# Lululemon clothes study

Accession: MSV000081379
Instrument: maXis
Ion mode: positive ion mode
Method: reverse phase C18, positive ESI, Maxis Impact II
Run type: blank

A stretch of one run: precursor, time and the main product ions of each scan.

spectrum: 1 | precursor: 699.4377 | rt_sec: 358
95.051 Th / 16
125.092 Th / 16
159.078 Th / 18
163.073 Th / 19
225.077 Th / 17
257.065 Th / 14
259.093 Th / 20
279.152 Th / 20
289.183 Th / 16
295.153 Th / 15
303.065 Th / 17
303.162 Th / 20
304.130 Th / 19
315.193 Th / 16
321.178 Th / 15
333.108 Th / 17
347.207 Th / 16
359.212 Th / 16
363.229 Th / 16
367.222 Th / 17
369.224 Th / 15
377.230 Th / 18
411.292 Th / 20
453.214 Th / 21
475.302 Th / 16
476.214 Th / 16
483.268 Th / 25
493.313 Th / 16
509.333 Th / 19
511.339 Th / 27
525.364 Th / 14
539.333 Th / 15
542.347 Th / 23
559.280 Th / 14
697.425 Th / 28
699.444 Th / 100

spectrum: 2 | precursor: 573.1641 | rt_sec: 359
97.067 Th / 55
97.103 Th / 51
110.070 Th / 47
136.921 Th / 57
205.182 Th / 65
209.086 Th / 76
221.151 Th / 71
227.158 Th / 53
233.081 Th / 65
239.246 Th / 53
244.016 Th / 55
251.170 Th / 51
294.104 Th / 57
311.161 Th / 53
313.270 Th / 82
320.237 Th / 47
343.104 Th / 65
345.203 Th / 67
347.159 Th / 73
355.202 Th / 61
366.139 Th / 47
368.203 Th / 71
379.268 Th / 53
382.291 Th / 45
393.236 Th / 73
399.238 Th / 100
405.269 Th / 63
409.260 Th / 51
491.816 Th / 51
513.365 Th / 55
528.776 Th / 47
549.770 Th / 49
552.374 Th / 55
555.315 Th / 63
565.349 Th / 51
570.279 Th / 49

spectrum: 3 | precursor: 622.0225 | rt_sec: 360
96.091 Th / 29
97.095 Th / 32
123.080 Th / 22
125.025 Th / 23
183.087 Th / 35
210.921 Th / 28
245.936 Th / 31
247.171 Th / 27
251.202 Th / 23
256.089 Th / 25
269.924 Th / 23
277.213 Th / 26
279.219 Th / 32
301.199 Th / 23
337.100 Th / 23
365.129 Th / 29
393.959 Th / 22
400.994 Th / 24
401.254 Th / 26
405.221 Th / 23
413.980 Th / 30
427.351 Th / 26
430.312 Th / 37
447.163 Th / 23
447.231 Th / 30
451.275 Th / 25
473.316 Th / 23
479.331 Th / 22
497.339 Th / 24
507.238 Th / 28
529.366 Th / 30
549.359 Th / 23
563.310 Th / 24
573.351 Th / 22
619.381 Th / 42
622.031 Th / 100

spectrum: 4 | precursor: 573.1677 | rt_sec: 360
138.088 Th / 5
141.150 Th / 5
151.117 Th / 4
195.099 Th / 4
201.106 Th / 4
207.072 Th / 5
209.757 Th / 4
233.077 Th / 5
255.140 Th / 4
266.105 Th / 3
281.182 Th / 4
281.215 Th / 5
283.109 Th / 4
306.158 Th / 5
313.272 Th / 8
323.255 Th / 4
333.264 Th / 5
345.228 Th / 4
361.141 Th / 3
368.700 Th / 7
371.182 Th / 4
381.088 Th / 6
381.193 Th / 4
385.224 Th / 3
409.186 Th / 4
413.314 Th / 4
430.270 Th / 4
451.232 Th / 4
484.726 Th / 5
501.388 Th / 4
515.379 Th / 5
527.328 Th / 4
530.934 Th / 4
537.340 Th / 4
540.364 Th / 4
573.172 Th / 100

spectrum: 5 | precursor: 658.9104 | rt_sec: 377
89.060 Th / 62
121.047 Th / 42
122.064 Th / 45
125.085 Th / 53
132.078 Th / 48
133.084 Th / 100
139.116 Th / 57
158.095 Th / 55
165.128 Th / 57
165.169 Th / 45
173.091 Th / 43
175.098 Th / 45
177.128 Th / 53
211.133 Th / 93
219.103 Th / 42
229.159 Th / 43
237.150 Th / 43
248.266 Th / 47
266.158 Th / 50
293.170 Th / 68
352.251 Th / 48
365.115 Th / 50
381.132 Th / 47
391.268 Th / 52
392.218 Th / 43
416.130 Th / 47
441.217 Th / 50
463.263 Th / 47
556.544 Th / 47
573.204 Th / 47
611.322 Th / 52
649.930 Th / 45
655.558 Th / 58
656.438 Th / 62
656.923 Th / 52
657.376 Th / 57

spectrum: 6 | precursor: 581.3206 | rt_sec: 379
125.098 Th / 26
131.082 Th / 26
145.100 Th / 36
172.104 Th / 28
177.106 Th / 28
177.125 Th / 28
178.112 Th / 26
189.162 Th / 29
203.068 Th / 26
219.121 Th / 48
229.050 Th / 30
233.079 Th / 38
248.184 Th / 35
287.040 Th / 26
336.190 Th / 35
357.242 Th / 27
393.222 Th / 43
393.327 Th / 37
405.233 Th / 27
411.446 Th / 37
438.226 Th / 26
477.267 Th / 26
519.261 Th / 33
520.692 Th / 39
543.364 Th / 28
548.328 Th / 60
563.423 Th / 32
569.348 Th / 28
570.265 Th / 29
572.312 Th / 37
579.001 Th / 26
579.054 Th / 32
579.270 Th / 28
579.315 Th / 38
579.768 Th / 35
581.322 Th / 100

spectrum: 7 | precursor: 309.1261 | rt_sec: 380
162.051 Th / 100
307.327 Th / 93

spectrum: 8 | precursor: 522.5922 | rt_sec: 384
92.077 Th / 18
133.096 Th / 16
151.113 Th / 19
174.132 Th / 19
207.135 Th / 12
218.096 Th / 21
239.163 Th / 15
243.118 Th / 12
245.134 Th / 15
247.055 Th / 14
261.919 Th / 14
267.172 Th / 14
269.299 Th / 24
271.313 Th / 11
277.156 Th / 7
280.275 Th / 11
296.318 Th / 13
298.346 Th / 15
299.353 Th / 9
339.048 Th / 22
349.229 Th / 12
371.209 Th / 11
439.085 Th / 8
450.294 Th / 9
462.307 Th / 14
479.986 Th / 7
489.315 Th / 11
499.366 Th / 9
505.342 Th / 12
507.368 Th / 13
507.498 Th / 15
508.194 Th / 14
520.038 Th / 12
520.333 Th / 16
522.598 Th / 100

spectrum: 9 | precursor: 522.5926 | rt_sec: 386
143.106 Th / 10
207.138 Th / 11
219.215 Th / 14
227.128 Th / 7
235.912 Th / 8
243.292 Th / 12
269.253 Th / 8
271.322 Th / 8
290.156 Th / 11
296.335 Th / 8
298.344 Th / 10
301.199 Th / 8
305.180 Th / 6
327.206 Th / 6
377.664 Th / 9
381.205 Th / 13
407.199 Th / 8
407.304 Th / 9
413.225 Th / 11
418.232 Th / 15
478.303 Th / 11
486.855 Th / 7
498.280 Th / 7
498.494 Th / 8
504.738 Th / 7
505.289 Th / 7
506.372 Th / 11
507.327 Th / 8
509.415 Th / 8
519.229 Th / 11
519.336 Th / 11
520.074 Th / 8
522.594 Th / 100

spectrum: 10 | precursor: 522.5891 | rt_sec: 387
100.088 Th / 16
175.153 Th / 14
189.088 Th / 11
211.109 Th / 10
227.158 Th / 12
236.038 Th / 17
270.321 Th / 10
272.242 Th / 8
287.198 Th / 10
298.339 Th / 18
327.076 Th / 14
337.096 Th / 12
345.269 Th / 9
352.684 Th / 12
353.207 Th / 9
365.092 Th / 8
383.277 Th / 13
394.674 Th / 12
401.249 Th / 9
409.159 Th / 9
423.961 Th / 14
426.001 Th / 12
433.237 Th / 8
451.325 Th / 8
462.186 Th / 9
490.271 Th / 11
497.991 Th / 12
502.280 Th / 13
504.998 Th / 7
505.342 Th / 13
506.323 Th / 14
507.323 Th / 8
508.355 Th / 13
519.297 Th / 13
520.237 Th / 8
522.595 Th / 100

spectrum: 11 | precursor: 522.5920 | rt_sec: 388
95.086 Th / 9
136.079 Th / 11
201.128 Th / 7
214.823 Th / 8
217.197 Th / 10
227.128 Th / 8
231.028 Th / 8
240.115 Th / 7
257.151 Th / 8
261.223 Th / 10
270.319 Th / 9
293.206 Th / 11
295.081 Th / 8
298.349 Th / 11
304.098 Th / 9
312.033 Th / 11
327.206 Th / 7
327.285 Th / 11
328.226 Th / 11
345.151 Th / 13
357.107 Th / 12
421.316 Th / 8
459.100 Th / 11
461.275 Th / 7
475.241 Th / 14
478.315 Th / 9
487.343 Th / 7
489.354 Th / 10
505.351 Th / 7
507.340 Th / 12
507.381 Th / 7
507.504 Th / 14
509.415 Th / 10
520.323 Th / 9
520.382 Th / 7
522.595 Th / 100

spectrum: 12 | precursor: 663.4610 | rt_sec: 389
135.081 Th / 17
153.092 Th / 17
173.098 Th / 13
181.042 Th / 14
183.101 Th / 15
184.073 Th / 42
185.078 Th / 14
204.976 Th / 10
264.102 Th / 11
287.121 Th / 11
287.174 Th / 15
289.216 Th / 14
297.076 Th / 11
311.140 Th / 17
331.227 Th / 13
334.202 Th / 10
351.167 Th / 12
352.209 Th / 16
367.271 Th / 18
377.226 Th / 14
423.202 Th / 10
442.203 Th / 13
452.315 Th / 9
454.291 Th / 13
454.333 Th / 13
533.304 Th / 17
533.548 Th / 9
563.493 Th / 13
565.391 Th / 11
607.417 Th / 10
611.438 Th / 14
618.431 Th / 9
628.375 Th / 15
660.393 Th / 9
661.441 Th / 22
663.466 Th / 100

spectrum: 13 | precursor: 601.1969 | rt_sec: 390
127.150 Th / 18
131.068 Th / 13
137.126 Th / 13
211.117 Th / 12
217.135 Th / 14
227.134 Th / 14
233.074 Th / 31
243.114 Th / 17
247.055 Th / 23
251.182 Th / 11
269.168 Th / 13
310.276 Th / 20
331.177 Th / 13
347.107 Th / 16
363.203 Th / 15
371.201 Th / 21
381.092 Th / 16
381.217 Th / 12
382.092 Th / 14
382.127 Th / 14
410.085 Th / 11
415.292 Th / 13
461.335 Th / 22
479.167 Th / 22
480.169 Th / 23
485.301 Th / 12
489.310 Th / 13
493.353 Th / 17
493.760 Th / 26
541.253 Th / 13
561.217 Th / 11
585.415 Th / 13
598.375 Th / 13
598.478 Th / 12
599.282 Th / 17
601.198 Th / 100

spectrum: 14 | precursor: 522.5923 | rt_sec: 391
133.082 Th / 9
165.125 Th / 12
209.924 Th / 12
223.106 Th / 10
225.164 Th / 8
226.124 Th / 13
227.131 Th / 12
269.093 Th / 9
270.318 Th / 18
271.322 Th / 7
275.207 Th / 13
298.340 Th / 6
299.349 Th / 9
322.175 Th / 10
327.137 Th / 5
337.198 Th / 12
362.247 Th / 10
370.925 Th / 9
375.237 Th / 9
397.167 Th / 8
400.217 Th / 15
461.275 Th / 5
474.903 Th / 12
477.236 Th / 8
507.341 Th / 8
507.386 Th / 5
509.402 Th / 9
519.327 Th / 9
519.710 Th / 10
519.830 Th / 12
520.313 Th / 9
522.596 Th / 100

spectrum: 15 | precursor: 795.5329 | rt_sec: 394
171.118 Th / 100
178.115 Th / 71
239.239 Th / 69
244.956 Th / 48
249.022 Th / 64
263.141 Th / 57
291.205 Th / 55
296.191 Th / 69
309.218 Th / 59
320.130 Th / 71
377.203 Th / 62
379.174 Th / 67
383.327 Th / 52
395.315 Th / 52
415.040 Th / 50
426.022 Th / 43
435.225 Th / 62
476.153 Th / 55
485.353 Th / 59
537.384 Th / 86
539.378 Th / 59
581.452 Th / 64
619.298 Th / 43
649.345 Th / 57
656.157 Th / 43
712.455 Th / 55
713.386 Th / 81
721.371 Th / 57
749.147 Th / 69
763.518 Th / 48
788.436 Th / 52
792.546 Th / 55
792.600 Th / 79
793.473 Th / 62
793.486 Th / 50
793.524 Th / 62

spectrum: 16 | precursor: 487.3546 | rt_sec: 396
99.120 Th / 9
121.071 Th / 14
125.050 Th / 11
132.023 Th / 14
153.092 Th / 13
191.106 Th / 14
195.105 Th / 13
198.099 Th / 10
204.991 Th / 9
219.118 Th / 11
229.117 Th / 8
237.156 Th / 8
253.121 Th / 9
263.084 Th / 9
273.018 Th / 9
277.011 Th / 10
289.251 Th / 14
295.250 Th / 8
309.173 Th / 8
325.217 Th / 13
333.195 Th / 9
351.899 Th / 8
365.130 Th / 13
396.097 Th / 8
399.127 Th / 13
404.259 Th / 11
424.286 Th / 14
425.164 Th / 9
457.174 Th / 7
459.280 Th / 9
460.288 Th / 8
483.220 Th / 8
483.964 Th / 12
485.332 Th / 9
485.361 Th / 23
487.361 Th / 100

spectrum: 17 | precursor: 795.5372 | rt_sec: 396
115.961 Th / 12
181.085 Th / 10
225.128 Th / 17
237.141 Th / 9
241.110 Th / 10
261.185 Th / 9
267.160 Th / 8
293.176 Th / 7
301.023 Th / 7
317.219 Th / 11
342.209 Th / 17
354.234 Th / 13
355.198 Th / 10
387.166 Th / 12
402.216 Th / 10
438.256 Th / 7
456.353 Th / 10
460.211 Th / 7
475.290 Th / 10
478.281 Th / 10
490.311 Th / 14
510.225 Th / 8
534.221 Th / 8
537.376 Th / 12
567.259 Th / 8
572.336 Th / 9
668.377 Th / 10
674.295 Th / 12
676.992 Th / 9
758.219 Th / 7
770.723 Th / 8
778.521 Th / 8
792.464 Th / 12
792.514 Th / 10
793.305 Th / 7
795.547 Th / 100

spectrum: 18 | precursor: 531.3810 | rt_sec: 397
85.100 Th / 10
89.062 Th / 9
133.082 Th / 9
177.106 Th / 9
178.120 Th / 6
183.085 Th / 10
187.119 Th / 6
194.047 Th / 7
211.022 Th / 9
223.145 Th / 9
229.117 Th / 7
240.128 Th / 8
245.137 Th / 9
247.253 Th / 9
280.028 Th / 11
283.176 Th / 11
291.195 Th / 10
295.208 Th / 7
311.024 Th / 11
317.215 Th / 7
340.098 Th / 10
363.651 Th / 8
385.225 Th / 6
387.237 Th / 10
388.186 Th / 8
411.156 Th / 9
414.141 Th / 7
423.216 Th / 6
458.973 Th / 4
465.954 Th / 9
493.376 Th / 11
513.388 Th / 9
525.324 Th / 7
529.328 Th / 7
529.363 Th / 15
531.386 Th / 100

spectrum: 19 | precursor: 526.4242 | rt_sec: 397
97.103 Th / 21
111.077 Th / 16
117.088 Th / 16
133.087 Th / 35
134.086 Th / 16
173.101 Th / 18
183.133 Th / 16
222.162 Th / 18
245.150 Th / 14
251.038 Th / 21
271.313 Th / 15
283.169 Th / 21
299.250 Th / 18
327.199 Th / 21
339.264 Th / 16
343.149 Th / 18
345.188 Th / 16
353.265 Th / 16
355.224 Th / 21
356.216 Th / 19
395.186 Th / 18
411.164 Th / 16
421.370 Th / 15
437.372 Th / 14
459.323 Th / 17
494.315 Th / 16
507.355 Th / 21
509.360 Th / 21
509.407 Th / 24
510.405 Th / 34
517.829 Th / 16
523.595 Th / 39
524.352 Th / 15
524.425 Th / 15
524.609 Th / 27
526.427 Th / 100

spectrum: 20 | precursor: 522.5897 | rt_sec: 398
123.113 Th / 19
125.079 Th / 16
133.094 Th / 20
149.139 Th / 18
173.132 Th / 14
194.105 Th / 20
223.136 Th / 17
226.112 Th / 16
229.123 Th / 11
235.096 Th / 15
242.287 Th / 15
268.297 Th / 19
270.316 Th / 17
272.321 Th / 11
283.180 Th / 13
291.015 Th / 13
298.341 Th / 12
329.259 Th / 9
331.083 Th / 9
333.203 Th / 16
337.974 Th / 9
375.218 Th / 10
447.252 Th / 20
484.078 Th / 13
487.348 Th / 11
493.292 Th / 8
494.319 Th / 10
506.853 Th / 13
509.389 Th / 9
509.443 Th / 10
517.947 Th / 7
519.280 Th / 9
519.339 Th / 13
519.851 Th / 21
520.365 Th / 15
522.597 Th / 100

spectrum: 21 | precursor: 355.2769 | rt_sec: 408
152.902 Th / 7
196.172 Th / 6
201.877 Th / 6
220.887 Th / 9
231.052 Th / 7
245.243 Th / 8
275.065 Th / 5
331.300 Th / 8
332.297 Th / 6
335.241 Th / 10
337.217 Th / 6
353.136 Th / 6
353.178 Th / 9
353.383 Th / 8
355.282 Th / 100

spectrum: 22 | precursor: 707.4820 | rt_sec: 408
89.062 Th / 4
107.086 Th / 4
149.087 Th / 5
184.069 Th / 3
204.139 Th / 3
207.129 Th / 4
242.020 Th / 2
258.936 Th / 2
271.273 Th / 3
281.252 Th / 3
287.039 Th / 3
293.203 Th / 4
319.229 Th / 3
343.215 Th / 4
356.286 Th / 3
364.289 Th / 3
375.287 Th / 2
399.233 Th / 4
424.252 Th / 3
443.267 Th / 2
467.321 Th / 3
470.348 Th / 2
481.378 Th / 3
509.316 Th / 4
511.075 Th / 4
519.310 Th / 2
535.320 Th / 3
553.193 Th / 2
565.320 Th / 3
595.310 Th / 3
619.313 Th / 3
696.876 Th / 2
703.533 Th / 3
704.545 Th / 8
705.443 Th / 4
707.490 Th / 100

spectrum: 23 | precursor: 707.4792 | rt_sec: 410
165.127 Th / 76
169.082 Th / 66
183.138 Th / 74
184.075 Th / 74
225.131 Th / 76
232.180 Th / 53
245.069 Th / 50
285.157 Th / 45
355.280 Th / 55
363.127 Th / 58
363.226 Th / 63
415.288 Th / 50
425.188 Th / 68
451.359 Th / 45
478.272 Th / 55
494.296 Th / 55
503.298 Th / 58
509.325 Th / 53
522.629 Th / 55
547.293 Th / 47
551.326 Th / 100
565.358 Th / 53
578.028 Th / 42
591.023 Th / 55
607.717 Th / 39
656.683 Th / 63
659.370 Th / 42
673.488 Th / 95
686.898 Th / 53
690.541 Th / 58
691.410 Th / 42
700.567 Th / 47
703.522 Th / 45
703.691 Th / 50
705.398 Th / 47
705.464 Th / 53

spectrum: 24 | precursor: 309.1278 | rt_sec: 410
218.867 Th / 10
224.110 Th / 21
276.874 Th / 11
291.191 Th / 14
294.203 Th / 10
309.129 Th / 100

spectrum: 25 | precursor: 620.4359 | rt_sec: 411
153.124 Th / 28
225.101 Th / 34
229.928 Th / 33
236.182 Th / 22
242.296 Th / 43
247.992 Th / 29
254.930 Th / 26
269.933 Th / 55
279.159 Th / 26
289.946 Th / 24
291.195 Th / 43
323.148 Th / 28
331.961 Th / 30
339.415 Th / 24
353.331 Th / 21
365.336 Th / 23
399.298 Th / 28
401.194 Th / 21
423.183 Th / 26
427.281 Th / 38
441.338 Th / 27
449.259 Th / 29
451.309 Th / 26
462.238 Th / 23
477.990 Th / 28
484.898 Th / 34
523.272 Th / 29
526.319 Th / 40
527.343 Th / 24
540.019 Th / 48
549.066 Th / 22
565.387 Th / 24
569.362 Th / 30
584.463 Th / 24
618.370 Th / 38
620.441 Th / 100

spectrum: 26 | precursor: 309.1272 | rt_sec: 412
151.008 Th / 9
249.884 Th / 14
253.045 Th / 10
292.883 Th / 5
309.129 Th / 100

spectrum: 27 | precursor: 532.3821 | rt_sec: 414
90.970 Th / 73
189.129 Th / 73
193.116 Th / 42
199.148 Th / 58
215.139 Th / 64
220.142 Th / 76
232.135 Th / 97
251.088 Th / 100
253.102 Th / 61
323.252 Th / 82
368.162 Th / 73
371.240 Th / 76
386.176 Th / 45
389.226 Th / 52
437.206 Th / 70
486.320 Th / 48
489.245 Th / 33
495.369 Th / 61
498.757 Th / 18
502.102 Th / 67
527.732 Th / 42
529.364 Th / 76
530.306 Th / 64
530.793 Th / 36

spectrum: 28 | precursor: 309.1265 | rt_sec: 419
82.955 Th / 6
125.094 Th / 21
167.145 Th / 12
202.923 Th / 14
218.865 Th / 15
276.865 Th / 10
309.129 Th / 100

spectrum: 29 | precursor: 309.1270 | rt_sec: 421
203.054 Th / 9
238.188 Th / 18
245.247 Th / 17
264.232 Th / 12
291.232 Th / 11
293.190 Th / 16
307.149 Th / 24
307.281 Th / 28
309.130 Th / 100

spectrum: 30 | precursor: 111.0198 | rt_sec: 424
79.199 Th / 4
88.005 Th / 22
90.505 Th / 39
91.010 Th / 26
97.958 Th / 12
99.514 Th / 55
108.467 Th / 22
108.518 Th / 100
109.517 Th / 27

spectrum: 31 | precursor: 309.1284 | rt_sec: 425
121.102 Th / 12
140.000 Th / 9
167.035 Th / 10
185.130 Th / 14
227.889 Th / 11
234.868 Th / 16
247.200 Th / 16
290.862 Th / 14
290.893 Th / 11
291.199 Th / 9
307.154 Th / 12
309.130 Th / 100

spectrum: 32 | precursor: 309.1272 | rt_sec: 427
97.067 Th / 100
162.891 Th / 91
183.012 Th / 68
217.206 Th / 85
230.865 Th / 76
236.874 Th / 91
268.917 Th / 79
271.204 Th / 53
272.968 Th / 47
274.151 Th / 74
274.872 Th / 79
291.899 Th / 35
300.101 Th / 35
307.152 Th / 68
307.267 Th / 50

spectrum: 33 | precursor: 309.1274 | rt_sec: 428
107.086 Th / 7
131.064 Th / 13
158.977 Th / 17
171.144 Th / 7
218.867 Th / 23
259.872 Th / 7
271.988 Th / 14
309.130 Th / 100

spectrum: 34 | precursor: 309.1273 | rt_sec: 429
109.103 Th / 13
202.875 Th / 17
205.125 Th / 9
249.082 Th / 12
251.160 Th / 24
254.139 Th / 14
290.101 Th / 18
293.220 Th / 32
305.364 Th / 9
307.141 Th / 12
307.284 Th / 20
309.129 Th / 100

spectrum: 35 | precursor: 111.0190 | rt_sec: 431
88.009 Th / 100
97.012 Th / 40
104.954 Th / 67
106.015 Th / 86
109.022 Th / 88

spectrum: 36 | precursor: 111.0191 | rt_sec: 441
88.003 Th / 60
98.964 Th / 44
100.015 Th / 84
106.015 Th / 100

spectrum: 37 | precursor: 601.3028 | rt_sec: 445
109.105 Th / 80
179.065 Th / 59
192.110 Th / 52
229.053 Th / 39
236.001 Th / 70
259.036 Th / 72
260.032 Th / 50
274.213 Th / 41
299.163 Th / 61
309.274 Th / 50
312.318 Th / 65
314.963 Th / 52
315.097 Th / 65
323.331 Th / 65
331.148 Th / 59
339.811 Th / 41
368.696 Th / 43
397.016 Th / 48
397.437 Th / 22
398.025 Th / 26
415.122 Th / 76
427.363 Th / 20
447.205 Th / 54
453.294 Th / 65
471.170 Th / 41
488.672 Th / 52
499.234 Th / 100
501.254 Th / 52
530.673 Th / 28
545.246 Th / 30
547.689 Th / 37
555.603 Th / 39
584.380 Th / 26
585.416 Th / 43
597.422 Th / 43
599.438 Th / 30

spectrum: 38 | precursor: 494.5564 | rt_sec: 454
139.111 Th / 100
153.112 Th / 65
161.096 Th / 87
162.906 Th / 58
217.074 Th / 84
227.867 Th / 90
235.775 Th / 58
269.292 Th / 94
270.321 Th / 90
309.162 Th / 84
325.400 Th / 19
368.139 Th / 97
397.227 Th / 68
415.252 Th / 65
453.312 Th / 48
458.674 Th / 84
459.336 Th / 61
460.198 Th / 48
469.887 Th / 74
474.370 Th / 58
474.660 Th / 61
479.375 Th / 35
492.342 Th / 65

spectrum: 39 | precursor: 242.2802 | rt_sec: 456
95.020 Th / 16
112.965 Th / 17
113.056 Th / 20
215.112 Th / 13
242.283 Th / 100

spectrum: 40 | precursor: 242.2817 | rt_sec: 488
241.101 Th / 20
242.134 Th / 14
242.252 Th / 25
242.283 Th / 100
